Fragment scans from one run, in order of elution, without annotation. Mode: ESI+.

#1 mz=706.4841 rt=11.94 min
strong (>30%): 706.4846
weak (<5%): 365.1353

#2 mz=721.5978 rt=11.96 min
strong (>30%): 721.5973
weak (<5%): 719.5721 706.1549 706.4816 706.8264 663.5518

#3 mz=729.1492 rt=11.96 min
strong (>30%): 706.4836 706.1516 706.8176 707.1543
medium (5-30%): 725.5898 707.4908 726.5947 727.5946 685.4333 686.4413 726.1663 725.8318
weak (<5%): 725.4995 708.1494 158.9664 726.4944 707.8328 226.9499 265.9574 727.4580

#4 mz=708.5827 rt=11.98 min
strong (>30%): 706.4841 706.1497 706.8192
medium (5-30%): 708.5848
weak (<5%): 365.1406

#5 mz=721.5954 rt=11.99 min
strong (>30%): 721.5968
weak (<5%): 719.5693 706.8135 226.9518 706.1547 706.4899 216.9218 706.1055 583.7457

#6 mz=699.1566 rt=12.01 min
strong (>30%): 696.5874 695.5837 697.5875 438.2891
medium (5-30%): 409.2709 447.2905 467.3095 409.7701 389.2505 525.3524 496.3335 380.2503 380.7482 438.7883 313.2036 417.2637 351.2264 342.2140 525.8598 468.3200 371.2468 400.2592 554.3677 496.8327 583.3937 429.7851 175.1342 467.8144

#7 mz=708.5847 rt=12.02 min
strong (>30%): 706.4845 706.1500 706.8183
medium (5-30%): 708.5819

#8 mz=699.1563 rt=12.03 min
strong (>30%): 696.5855 695.5810
medium (5-30%): 438.2888 697.5875 467.3096 496.3299 409.2691 525.3506 447.2914 117.0916 380.2470 313.1970 389.2560 525.8547 351.2249 563.3775 496.8314 554.3708 342.2197 438.7942 467.8116 186.1243 612.4124 417.2600 505.3412 371.2390 621.4219 380.7497

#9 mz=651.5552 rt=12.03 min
strong (>30%): 651.5558
medium (5-30%): 649.5338 337.1055 649.4503
weak (<5%): 216.9210 593.5121 226.9505 338.1104 158.9678 117.9591

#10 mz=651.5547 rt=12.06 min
strong (>30%): 651.5536
medium (5-30%): 337.1038
weak (<5%): 649.5336 338.1128 649.4545 158.9653 582.4574

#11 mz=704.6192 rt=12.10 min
strong (>30%): 704.6165
medium (5-30%): 216.9242 701.3958 226.9525 365.1350 701.5091 158.9647
weak (<5%): 505.3387 351.2281 525.8487 700.8998

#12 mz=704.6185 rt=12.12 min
strong (>30%): 704.6166
medium (5-30%): 226.9517 216.9250 158.9650 701.3930 362.9255 365.1360 184.0736
weak (<5%): 561.4871 206.8932 663.5611

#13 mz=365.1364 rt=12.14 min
strong (>30%): 90.9766 158.9647
medium (5-30%): 226.9515 365.1353 184.8894
weak (<5%): 159.9669

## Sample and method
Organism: Homo sapiens
Instrument: maXis
Treatment: before probiotic supplement
Material: rectal swab
Clinical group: pregnant
Method: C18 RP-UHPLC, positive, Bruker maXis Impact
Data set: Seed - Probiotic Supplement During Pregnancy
